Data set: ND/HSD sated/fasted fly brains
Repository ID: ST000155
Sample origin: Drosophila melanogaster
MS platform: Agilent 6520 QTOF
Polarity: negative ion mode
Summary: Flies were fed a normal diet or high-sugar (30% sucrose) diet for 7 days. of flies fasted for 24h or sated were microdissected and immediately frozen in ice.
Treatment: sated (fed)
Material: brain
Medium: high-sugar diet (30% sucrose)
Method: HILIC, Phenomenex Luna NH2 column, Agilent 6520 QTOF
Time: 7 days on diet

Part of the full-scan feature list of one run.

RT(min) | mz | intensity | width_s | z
25.10 | 554.813 | 1.0e3 | 11 | -
25.10 | 456.962 | 6.4e2 | 10 | -
25.12 | 233.061 | 7.7e2 | 14 | -
25.12 | 598.818 | 6.4e2 | 41 | -
25.13 | 371.868 | 1.6e3 | 61 | -
25.15 | 364.889 | 1.2e3 | 61 | -
25.15 | 319.889 | 7.0e2 | 51 | -
25.17 | 838.744 | 9.4e2 | 198 | -
25.17 | 400.861 | 7.1e2 | 38 | -
25.18 | 235.920 | 8.5e2 | 28 | -
25.18 | 492.800 | 8.1e2 | 63 | -
25.20 | 314.890 | 1.1e3 | 11 | -
25.20 | 554.819 | 9.8e2 | 6 | -
25.20 | 253.021 | 8.1e2 | 44 | -
25.20 | 337.062 | 7.3e2 | 25 | -
25.20 | 356.850 | 6.8e2 | 14 | -
25.22 | 175.956 | 8.8e2 | 3 | -
25.22 | 176.976 | 8.6e2 | 8 | -
25.22 | 330.846 | 8.3e2 | 7 | -
25.22 | 276.884 | 8.2e2 | 14 | -
25.22 | 431.837 | 7.7e2 | 26 | -
25.22 | 320.887 | 6.9e2 | 37 | -
25.23 | 761.766 | 9.2e2 | 101 | -
25.23 | 373.860 | 7.9e2 | 39 | -
25.23 | 735.766 | 7.6e2 | 34 | -
25.25 | 330.904 | 1.7e3 | 12 | -
25.25 | 441.869 | 1.3e3 | 8 | -
25.25 | 312.981 | 7.4e2 | 6 | -
25.27 | 340.892 | 7.2e2 | 9 | -
25.27 | 174.058 | 6.4e2 | 7 | -
25.27 | 538.805 | 6.3e2 | 31 | -
25.28 | 150.935 | 1.1e3 | 10 | -
25.28 | 317.890 | 9.0e2 | 15 | -
25.30 | 252.923 | 1.3e3 | 57 | -
25.32 | 595.785 | 1.2e3 | 12 | -
25.33 | 216.918 | 6.7e2 | 12 | -
25.33 | 521.845 | 6.4e2 | 32 | -
25.35 | 390.863 | 1.2e3 | 38 | -
25.35 | 233.045 | 8.7e2 | 14 | -
25.35 | 313.054 | 6.5e2 | 6 | -
25.37 | 212.915 | 1.2e3 | 43 | -
25.37 | 672.751 | 7.9e2 | 37 | -
25.37 | 271.883 | 6.3e2 | 16 | -
25.38 | 313.900 | 9.4e2 | 8 | -
25.38 | 716.761 | 8.2e2 | 144 | -
25.40 | 596.818 | 1.5e3 | 5 | -
25.40 | 314.895 | 1.3e3 | 15 | -
25.40 | 233.048 | 9.5e2 | 10 | -
25.40 | 171.140 | 8.2e2 | 8 | -
25.40 | 761.762 | 7.9e2 | 16 | -
25.42 | 554.815 | 1.1e3 | 49 | -
25.42 | 198.957 | 8.9e2 | 15 | -
25.42 | 786.760 | 7.8e2 | 98 | -
25.43 | 275.880 | 1.0e3 | 30 | -
25.43 | 537.806 | 1.0e3 | 115 | -
25.43 | 198.952 | 8.9e2 | 10 | -
25.43 | 306.075 | 8.2e2 | 16 | -
25.43 | 176.979 | 7.9e2 | 15 | -
25.43 | 761.773 | 6.8e2 | 21 | -
25.45 | 415.874 | 1.8e3 | 36 | -
25.45 | 983.998 | 8.2e2 | 29 | -
25.45 | 175.959 | 6.6e2 | 17 | -
25.47 | 413.824 | 1.3e3 | 11 | -
25.47 | 432.830 | 1.2e3 | 46 | -
25.47 | 285.047 | 9.1e2 | 42 | -
25.48 | 276.930 | 8.6e2 | 19 | -
25.48 | 701.797 | 6.5e2 | 52 | -
25.50 | 254.908 | 1.9e3 | 25 | -
25.50 | 654.745 | 6.4e2 | 13 | -
25.50 | 195.939 | 6.3e2 | 49 | -
25.52 | 176.932 | 1.6e3 | 33 | -
25.52 | 254.954 | 8.8e2 | 19 | -
25.52 | 168.962 | 7.4e2 | 39 | -
25.52 | 804.766 | 7.3e2 | 93 | -
25.53 | 197.039 | 1.2e3 | 42 | -
25.55 | 551.815 | 9.8e2 | 52 | -
25.55 | 287.911 | 7.9e2 | 30 | -
25.55 | 313.900 | 7.2e2 | 18 | -
25.55 | 392.853 | 6.9e2 | 7 | -
25.57 | 596.809 | 1.5e3 | 14 | -
25.57 | 312.983 | 6.9e2 | 16 | -
25.58 | 535.086 | 6.7e2 | 13 | -
25.60 | 700.797 | 1.3e3 | 163 | -
25.60 | 332.890 | 1.1e3 | 20 | -
25.60 | 597.821 | 9.4e2 | 12 | -
25.60 | 683.789 | 9.2e2 | 105 | -
25.60 | 176.978 | 7.5e2 | 13 | -
25.62 | 150.939 | 1.2e3 | 90 | -
25.62 | 516.807 | 1.0e3 | 29 | -
25.62 | 366.883 | 7.9e2 | 14 | -
25.63 | 354.857 | 1.4e3 | 28 | -
25.63 | 276.879 | 9.1e2 | 25 | -
25.67 | 655.800 | 1.1e3 | 7 | -
25.67 | 613.786 | 9.4e2 | 116 | -
25.67 | 329.032 | 8.0e2 | 16 | -
25.67 | 235.921 | 7.1e2 | 41 | -
25.67 | 452.827 | 6.4e2 | 9 | -
25.68 | 314.896 | 1.3e3 | 14 | -
25.68 | 330.846 | 1.0e3 | 24 | -
25.68 | 255.235 | 8.1e2 | 15 | -
